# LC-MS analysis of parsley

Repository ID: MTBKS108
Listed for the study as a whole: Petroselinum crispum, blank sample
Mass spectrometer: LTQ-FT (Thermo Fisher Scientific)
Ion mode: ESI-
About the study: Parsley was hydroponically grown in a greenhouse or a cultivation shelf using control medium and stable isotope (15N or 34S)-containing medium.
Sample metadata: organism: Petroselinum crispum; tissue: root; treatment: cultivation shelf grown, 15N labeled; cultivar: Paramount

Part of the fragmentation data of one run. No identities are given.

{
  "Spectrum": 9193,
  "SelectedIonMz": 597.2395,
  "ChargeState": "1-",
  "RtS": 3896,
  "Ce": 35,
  "peak_list": [[321.2227,100],[275.1550,64],[322.2178,38],[579.1828,24],[257.1373,17],[276.1102,12],[580.2568,11],[213.0479,6],[180.9610,5]]
}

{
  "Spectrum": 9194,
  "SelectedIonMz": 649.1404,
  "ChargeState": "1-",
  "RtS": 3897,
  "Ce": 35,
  "peak_list": [[605.3318,100],[397.2498,8],[578.7308,8],[565.4651,8],[515.4185,6],[587.4543,6],[517.4384,5],[471.3840,5],[543.8086,5],[445.1253,5]]
}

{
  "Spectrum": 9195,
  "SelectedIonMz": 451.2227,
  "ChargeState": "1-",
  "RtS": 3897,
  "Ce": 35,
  "peak_list": [[323.2166,100],[247.1661,63],[161.0031,20],[433.1503,16],[389.4131,16],[405.3245,15],[279.0676,13],[134.9339,9],[419.2758,8],[375.4334,7],[415.7198,7],[406.9583,6],[179.1070,6],[333.2956,6],[273.2880,5]]
}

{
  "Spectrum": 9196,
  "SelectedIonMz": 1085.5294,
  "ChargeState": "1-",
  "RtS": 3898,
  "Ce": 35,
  "peak_list": [[844.4664,100],[843.5195,31],[1068.0275,26],[976.4125,24],[1007.5684,22],[1068.8862,21],[591.1320,20],[626.1573,17],[825.5056,14],[492.3753,9],[799.5692,9],[956.8420,7],[826.3242,5]]
}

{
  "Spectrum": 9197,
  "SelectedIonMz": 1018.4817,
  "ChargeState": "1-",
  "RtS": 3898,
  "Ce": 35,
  "peak_list": [[988.4078,100],[962.6360,63],[1000.5508,62],[928.3528,47],[819.6426,47],[1004.6257,43],[775.3149,35],[994.9803,35],[792.3073,26],[865.2354,22],[856.2560,19],[955.3856,18],[930.1888,15]]
}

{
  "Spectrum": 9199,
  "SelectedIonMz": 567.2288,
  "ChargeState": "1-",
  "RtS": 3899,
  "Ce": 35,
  "peak_list": [[309.0962,100],[275.1136,13],[257.1078,10],[291.1937,6],[383.3577,6],[551.3510,5]]
}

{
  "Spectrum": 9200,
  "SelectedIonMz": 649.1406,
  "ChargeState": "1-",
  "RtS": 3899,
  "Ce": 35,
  "peak_list": [[605.2961,100],[631.1956,21],[602.5777,16],[582.3125,11],[456.3350,8],[565.0262,8],[561.4234,7],[626.7808,6],[529.2875,6],[621.2441,6],[568.2695,5],[481.5630,5],[332.1802,4]]
}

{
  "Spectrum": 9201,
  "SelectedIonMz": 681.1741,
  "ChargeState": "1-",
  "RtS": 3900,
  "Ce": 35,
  "peak_list": [[309.0945,100],[601.1399,66],[663.2801,23],[257.1810,17],[290.8014,12],[567.3531,11],[421.4882,8],[439.3539,7],[658.6254,7],[634.9316,5],[551.2648,5],[307.9005,5],[602.9089,5],[431.0957,4]]
}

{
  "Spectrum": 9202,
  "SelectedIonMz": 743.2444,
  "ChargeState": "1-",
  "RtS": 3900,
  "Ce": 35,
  "peak_list": [[407.2283,100],[451.2537,58],[725.3157,33],[389.3470,23],[699.3126,19],[373.3165,18],[355.1223,11],[379.2416,11],[417.3039,9],[242.9076,9],[697.2671,8],[723.5768,8],[363.1508,7],[665.5966,7],[726.4420,6],[433.1982,6],[268.8576,6],[625.3583,6],[233.1049,6],[449.4747,6],[709.5816,6],[621.3815,5],[581.0137,5],[309.2054,5],[327.1001,5],[485.4043,5],[533.1320,5],[606.5275,5]]
}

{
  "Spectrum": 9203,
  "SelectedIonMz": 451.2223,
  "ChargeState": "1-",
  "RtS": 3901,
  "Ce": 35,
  "peak_list": [[323.2389,100],[247.1466,94],[388.9918,28],[433.0501,27],[405.3623,24],[407.1753,20],[161.0500,17],[375.2774,16],[279.2447,16],[305.0533,14],[442.2719,11],[231.2277,9],[271.2468,8],[203.0017,8],[415.0901,8],[408.0081,6],[419.2904,6],[357.4322,5],[391.1478,4],[401.1390,4]]
}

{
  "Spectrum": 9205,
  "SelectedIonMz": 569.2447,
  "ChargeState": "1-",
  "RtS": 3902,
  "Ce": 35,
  "peak_list": [[309.0907,100],[257.1653,9],[275.1392,7],[291.1763,5]]
}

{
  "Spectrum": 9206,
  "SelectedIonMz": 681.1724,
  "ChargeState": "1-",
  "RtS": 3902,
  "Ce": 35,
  "peak_list": [[309.2055,100],[601.3109,51],[663.2863,30],[439.0444,15],[257.1839,11],[291.2428,9],[600.4866,9],[275.1614,8],[634.9254,8],[567.4216,6],[551.4111,5]]
}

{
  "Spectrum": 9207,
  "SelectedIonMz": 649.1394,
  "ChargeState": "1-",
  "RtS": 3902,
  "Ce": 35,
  "peak_list": [[605.3326,100],[567.5398,15],[631.0713,12],[603.1321,7],[568.5705,6],[397.4604,6],[577.3371,5],[489.1334,5],[299.3398,4],[376.3148,4]]
}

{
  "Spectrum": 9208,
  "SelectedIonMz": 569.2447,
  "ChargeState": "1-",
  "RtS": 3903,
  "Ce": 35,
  "peak_list": [[309.1126,100],[310.1340,56],[291.1593,9],[524.1432,9],[275.1607,8],[257.0621,7],[552.1822,5],[258.0591,5],[536.5997,4]]
}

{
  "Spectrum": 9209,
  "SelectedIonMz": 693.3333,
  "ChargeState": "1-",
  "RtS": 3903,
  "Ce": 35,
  "peak_list": [[647.3666,100],[563.3081,73],[675.2045,39],[673.3536,25],[643.3223,21],[397.3295,11],[619.3264,10],[586.6717,10],[339.1570,9],[274.9184,8],[625.0107,7],[595.2108,7],[656.1714,7],[610.9786,7],[323.2248,7],[545.3956,7],[671.2275,6],[631.4825,6],[445.6554,5],[510.3592,5],[505.3691,5],[435.3676,5]]
}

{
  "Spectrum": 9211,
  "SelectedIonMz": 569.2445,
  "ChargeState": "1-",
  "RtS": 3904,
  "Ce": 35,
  "peak_list": [[309.1138,100],[275.1829,8],[308.2462,8],[257.1518,7],[291.0514,5]]
}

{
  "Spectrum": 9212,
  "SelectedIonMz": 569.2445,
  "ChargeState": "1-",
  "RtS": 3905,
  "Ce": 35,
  "peak_list": [[309.1008,100],[310.1992,46],[275.1089,8],[257.1733,5],[291.1429,5]]
}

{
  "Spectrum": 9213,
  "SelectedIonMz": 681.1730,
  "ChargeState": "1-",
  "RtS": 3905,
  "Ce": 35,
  "peak_list": [[309.1603,100],[601.1558,50],[663.3229,20],[439.2910,11],[308.2974,9],[256.9290,8],[635.0449,8],[291.0702,7],[643.2829,6],[662.3666,6],[438.3514,5],[275.0842,5]]
}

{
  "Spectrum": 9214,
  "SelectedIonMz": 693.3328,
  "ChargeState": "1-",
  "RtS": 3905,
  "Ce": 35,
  "peak_list": [[647.2128,100],[563.3730,66],[649.3801,22],[631.5641,12],[647.9677,10],[669.9661,7],[660.1648,7],[517.4433,6],[654.5759,6],[675.4797,6],[597.4552,6],[661.2973,5],[545.2988,4]]
}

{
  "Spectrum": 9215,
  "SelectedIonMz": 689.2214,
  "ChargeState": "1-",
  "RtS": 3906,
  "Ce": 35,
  "peak_list": [[309.2487,100],[671.3167,83],[540.2560,43],[335.1348,42],[629.5964,41],[669.4505,37],[413.1012,35],[641.2501,35],[640.2745,35],[431.4295,34],[581.1285,32],[592.5988,29],[643.0832,28],[481.3447,26],[651.3110,25],[414.0748,25],[451.4904,24],[645.2560,23],[474.9619,19],[329.3340,19],[648.6680,18],[353.3882,18],[625.9330,18],[666.8513,17],[435.4201,17],[609.3865,16],[626.5980,13],[483.2640,12]]
}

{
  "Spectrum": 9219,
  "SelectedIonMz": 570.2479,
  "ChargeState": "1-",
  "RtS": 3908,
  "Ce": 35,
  "peak_list": [[309.1413,100],[310.1791,48],[257.1186,7],[275.1030,6],[258.1560,4]]
}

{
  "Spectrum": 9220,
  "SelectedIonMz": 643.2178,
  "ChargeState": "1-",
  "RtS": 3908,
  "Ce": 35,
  "peak_list": [[491.3118,100],[571.2317,7],[625.0729,5],[309.1712,5]]
}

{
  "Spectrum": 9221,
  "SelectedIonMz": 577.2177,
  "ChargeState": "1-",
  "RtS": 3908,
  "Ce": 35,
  "peak_list": [[403.2137,100],[533.2349,83],[517.3562,42],[415.3513,38],[558.9908,30],[459.2544,27],[371.4570,25],[389.7622,17],[339.1629,17],[480.4485,15],[531.7813,13],[431.3293,10],[543.7579,10],[541.4752,9],[359.1331,9],[515.3719,8],[471.5537,8],[559.6257,8],[357.2790,7],[479.3104,7],[489.4176,7],[465.4062,7],[557.5641,6],[555.8340,6],[235.1064,6],[397.3495,6],[275.1395,5],[359.9194,5]]
}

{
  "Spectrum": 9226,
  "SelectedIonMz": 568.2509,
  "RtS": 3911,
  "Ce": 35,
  "peak_list": [[308.0859,100],[310.0989,8],[550.2750,7],[308.9865,6],[551.2156,6],[256.1010,5],[275.2440,5],[522.4734,4]]
}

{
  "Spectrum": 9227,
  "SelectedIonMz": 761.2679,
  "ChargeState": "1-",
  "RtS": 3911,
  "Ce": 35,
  "peak_list": [[451.2156,100],[743.1992,81],[407.2690,73],[483.1263,61],[485.2149,23],[373.3881,15],[609.4685,14],[233.1449,14],[438.9007,12],[717.2119,12],[405.1753,10],[363.1423,10],[417.1040,10],[361.2590,8],[699.7929,7],[743.8247,7],[449.0826,6],[709.2053,6],[591.0425,6],[329.1661,6],[725.1799,5],[713.6994,5],[389.0794,5],[687.3494,5],[433.1222,4],[547.4460,4]]
}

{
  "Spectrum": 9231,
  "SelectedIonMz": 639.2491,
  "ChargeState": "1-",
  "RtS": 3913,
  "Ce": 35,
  "peak_list": [[607.2817,100],[563.3532,32],[589.4587,10],[529.3732,5],[621.3381,5],[595.4442,5],[315.2224,4]]
}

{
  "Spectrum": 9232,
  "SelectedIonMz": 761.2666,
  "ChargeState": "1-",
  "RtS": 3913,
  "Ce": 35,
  "peak_list": [[743.4899,100],[451.1541,100],[407.2922,69],[483.3221,36],[742.7990,35],[363.1440,25],[485.1606,22],[373.3082,20],[439.1970,20],[715.5368,17],[361.0870,16],[417.2221,15],[717.0285,14],[714.8546,12],[233.1450,8],[543.2719,6],[433.1039,6],[389.1241,6],[343.0432,6],[450.1132,6],[591.3242,6],[277.2511,5],[327.2687,5],[465.3206,5],[699.5799,5],[353.1581,4],[447.4183,4],[311.2404,4]]
}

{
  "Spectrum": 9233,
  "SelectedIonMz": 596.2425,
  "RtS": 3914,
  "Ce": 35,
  "peak_list": [[321.2275,100],[274.1320,46],[578.2691,22],[255.9483,13],[500.3400,5]]
}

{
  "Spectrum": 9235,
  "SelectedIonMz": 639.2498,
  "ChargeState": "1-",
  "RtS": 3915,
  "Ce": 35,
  "peak_list": [[607.2227,100],[563.3647,35],[589.3251,12],[315.1385,6],[529.3915,6]]
}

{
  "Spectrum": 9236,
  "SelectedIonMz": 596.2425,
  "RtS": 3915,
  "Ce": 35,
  "peak_list": [[321.1656,100],[274.1445,43],[578.2408,14],[256.1201,11],[576.5673,7],[466.2112,7],[551.6185,5],[577.3958,5]]
}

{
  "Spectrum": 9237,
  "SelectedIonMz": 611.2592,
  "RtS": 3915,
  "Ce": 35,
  "peak_list": [[579.1912,100],[519.0799,31],[303.3173,15],[475.3046,12],[391.2902,9],[535.2402,8],[593.4865,5],[461.2220,4],[417.3063,4],[493.3918,4],[333.1808,4]]
}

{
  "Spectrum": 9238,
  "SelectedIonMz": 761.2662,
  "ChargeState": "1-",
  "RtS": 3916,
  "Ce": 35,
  "peak_list": [[451.2386,100],[743.3860,65],[407.1301,65],[483.1741,30],[485.1181,22],[717.3609,21],[373.3250,20],[725.0856,13],[363.2805,13],[389.2599,9],[233.1769,9],[659.5510,8],[329.1598,7],[450.4345,7],[433.2201,6],[439.1435,6],[465.1031,6],[715.1183,5],[742.7547,5],[413.1187,5],[243.1268,5],[355.2817,5],[518.2822,5],[287.2782,4]]
}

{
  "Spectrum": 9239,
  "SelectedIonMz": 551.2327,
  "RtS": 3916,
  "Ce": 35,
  "peak_list": [[533.2961,100],[507.2864,20],[433.2657,10],[473.3083,7],[275.2141,6],[517.5534,6],[219.8485,5],[505.3857,5],[457.3087,5],[257.0901,5]]
}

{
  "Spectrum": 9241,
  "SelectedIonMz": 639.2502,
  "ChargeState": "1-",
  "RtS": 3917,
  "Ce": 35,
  "peak_list": [[607.2845,100],[563.4750,36],[589.4147,13],[606.6286,13],[529.2711,10],[315.2755,10],[595.4754,5],[381.2512,5],[621.3748,4]]
}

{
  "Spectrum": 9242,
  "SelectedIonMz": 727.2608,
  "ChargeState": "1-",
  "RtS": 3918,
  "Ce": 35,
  "peak_list": [[709.1833,100],[451.2266,83],[693.3505,54],[683.2413,37],[433.2529,37],[233.0351,28],[450.5358,24],[597.3354,23],[321.1411,21],[407.2710,19],[373.2825,18],[417.1376,17],[329.0381,15],[275.2604,14],[665.2350,14],[675.2359,13],[692.1759,10],[355.3116,10],[243.1521,10],[311.1953,10],[303.0537,10],[663.3299,9],[682.3257,9],[287.1868,9],[475.0992,8],[399.1264,7],[285.0506,6],[649.3026,6]]
}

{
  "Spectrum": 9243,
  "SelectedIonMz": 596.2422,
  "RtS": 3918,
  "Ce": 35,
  "peak_list": [[321.1654,100],[274.2134,47],[578.2144,27],[256.1154,16],[466.2721,4],[409.3668,4]]
}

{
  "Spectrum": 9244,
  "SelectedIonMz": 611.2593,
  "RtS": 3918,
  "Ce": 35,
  "peak_list": [[579.2615,100],[519.2027,41],[475.4210,16],[303.2125,14],[535.1535,14],[461.2941,9],[391.3834,7],[593.1981,7],[493.1915,7],[407.4008,7],[333.2865,7],[567.5178,6],[507.2750,6],[417.4766,5],[491.6836,5],[389.1618,4]]
}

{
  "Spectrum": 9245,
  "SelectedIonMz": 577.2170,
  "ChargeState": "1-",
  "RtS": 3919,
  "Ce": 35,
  "peak_list": [[403.3157,100],[459.3047,11],[559.3786,6],[568.3764,5],[415.4697,5],[446.7850,5],[530.6672,5]]
}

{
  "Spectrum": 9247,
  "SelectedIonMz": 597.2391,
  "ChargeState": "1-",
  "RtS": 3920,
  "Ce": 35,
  "peak_list": [[321.2435,100],[275.1817,41],[257.1132,13],[579.2986,10],[274.1930,5],[467.2017,4]]
}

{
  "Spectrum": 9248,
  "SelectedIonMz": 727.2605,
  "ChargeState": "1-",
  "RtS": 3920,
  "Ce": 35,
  "peak_list": [[451.2440,100],[693.2861,98],[709.4039,85],[433.2306,41],[683.3609,38],[407.2151,29],[373.1165,28],[417.3705,27],[232.9196,27],[275.2352,25],[708.6544,22],[649.2580,20],[450.2101,20],[597.1758,18],[321.0601,17],[355.1957,16],[675.2796,15],[243.2299,14],[475.3705,13],[329.1435,12],[605.4204,11],[406.3353,11],[682.1857,11],[303.2360,10],[268.8588,8],[631.3764,8],[691.5556,7],[389.1349,7]]
}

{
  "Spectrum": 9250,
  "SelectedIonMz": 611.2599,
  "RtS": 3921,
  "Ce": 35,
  "peak_list": [[579.4146,100],[519.2730,46],[578.6594,39],[475.2095,19],[493.3141,15],[303.1873,10],[449.4516,10],[387.2408,9],[377.3120,7],[391.3896,7],[593.2940,6],[435.3329,5],[461.4135,5],[389.3447,5],[359.2056,4],[349.0913,4]]
}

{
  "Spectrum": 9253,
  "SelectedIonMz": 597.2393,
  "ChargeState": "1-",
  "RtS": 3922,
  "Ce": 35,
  "peak_list": [[321.2186,100],[275.1742,47],[257.1280,16],[579.3259,12],[467.2416,7],[274.1307,6]]
}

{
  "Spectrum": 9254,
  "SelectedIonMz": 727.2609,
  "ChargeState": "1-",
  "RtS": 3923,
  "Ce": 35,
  "peak_list": [[451.1469,100],[709.4079,88],[693.3405,67],[433.1360,39],[373.1092,36],[708.4001,25],[275.2241,23],[407.2700,19],[303.0333,18],[597.4224,16],[233.1144,15],[399.2711,15],[417.2056,15],[321.0740,15],[683.3713,14],[649.4539,13],[692.4734,11],[329.3060,11],[675.2576,10],[354.7472,10],[355.3491,9],[682.3713,8],[605.1322,8],[432.4503,8],[363.1497,7],[389.2644,7],[287.1638,6],[665.3426,6]]
}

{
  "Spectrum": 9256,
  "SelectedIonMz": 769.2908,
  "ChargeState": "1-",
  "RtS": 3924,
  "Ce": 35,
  "peak_list": [[511.3149,100],[493.1371,12],[477.2726,9],[510.1807,5]]
}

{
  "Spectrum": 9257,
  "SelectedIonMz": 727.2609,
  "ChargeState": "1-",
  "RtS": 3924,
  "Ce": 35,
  "peak_list": [[709.2783,100],[451.2261,92],[693.3449,80],[433.2276,51],[373.2508,32],[710.3328,29],[321.1191,29],[683.3464,26],[407.1844,24],[233.0425,24],[694.4341,23],[329.0691,17],[417.2869,16],[355.1781,15],[363.2026,15],[692.4120,13],[452.2607,11],[275.2943,11],[243.1371,11],[684.3021,10],[650.2756,10],[450.5035,10],[434.2797,9],[225.1743,8],[476.3981,8],[605.4933,8],[631.3758,8],[639.0856,7]]
}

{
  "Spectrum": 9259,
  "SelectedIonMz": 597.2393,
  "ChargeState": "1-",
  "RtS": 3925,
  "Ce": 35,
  "peak_list": [[321.2132,100],[275.1591,40],[257.1037,18],[579.5085,9],[578.9009,6],[213.1936,4],[565.3103,4],[363.0670,4]]
}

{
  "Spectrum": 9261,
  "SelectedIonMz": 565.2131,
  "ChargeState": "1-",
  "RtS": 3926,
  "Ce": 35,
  "peak_list": [[309.1562,100],[275.1017,63],[257.1126,42],[549.3024,15],[181.0235,15],[307.1413,11],[437.2078,9],[311.2404,9],[545.2936,8],[291.1667,8],[310.1866,7],[213.2304,7],[471.3068,6],[523.5131,6],[359.2628,5],[274.1537,5],[255.1437,5],[522.6293,5],[478.5661,4]]
}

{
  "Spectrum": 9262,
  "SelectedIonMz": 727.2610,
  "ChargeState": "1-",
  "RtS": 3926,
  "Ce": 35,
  "peak_list": [[451.1306,100],[709.3017,79],[693.4045,65],[433.0481,42],[683.4581,37],[694.3508,27],[407.1640,20],[710.3962,20],[321.1918,18],[233.1110,18],[452.0591,17],[329.1793,15],[373.0908,15],[355.2774,12],[692.7098,11],[597.2623,11],[417.1420,10],[684.3535,9],[475.2705,9],[434.2812,9],[649.4068,8],[243.1778,7],[675.2418,7],[399.1678,6],[276.1398,6],[311.1011,6],[666.3722,6],[650.3251,6]]
}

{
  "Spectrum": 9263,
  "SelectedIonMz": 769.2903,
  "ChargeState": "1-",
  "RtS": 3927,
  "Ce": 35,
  "peak_list": [[511.1689,100],[493.2891,8],[259.1667,5]]
}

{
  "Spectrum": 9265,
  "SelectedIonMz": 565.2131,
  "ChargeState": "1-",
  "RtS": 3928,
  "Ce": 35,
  "peak_list": [[275.1086,100],[309.1919,95],[257.1064,70],[549.2014,39],[311.1328,29],[291.1457,16],[187.0807,13],[310.1178,11],[523.3777,10],[437.2526,10],[181.0611,8],[306.9723,7],[308.3492,6],[325.3165,6],[470.3034,5],[276.1877,5],[258.0435,5],[489.1422,4],[521.4446,4],[273.9349,4]]
}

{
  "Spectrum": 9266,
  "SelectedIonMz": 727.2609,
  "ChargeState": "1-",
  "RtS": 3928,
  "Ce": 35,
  "peak_list": [[451.2005,100],[709.2755,83],[693.3540,58],[321.0549,25],[710.4373,25],[407.1851,24],[433.3096,20],[233.1119,18],[694.4261,17],[684.2255,17],[417.3232,16],[683.4446,13],[373.2803,13],[329.2474,12],[355.3032,11],[399.2626,10],[475.1876,9],[632.4866,9],[275.3109,9],[597.4838,9],[452.3293,9],[649.1125,9],[676.3498,8],[243.1998,8],[598.4769,8],[605.4030,7],[692.5388,7],[579.1964,7]]
}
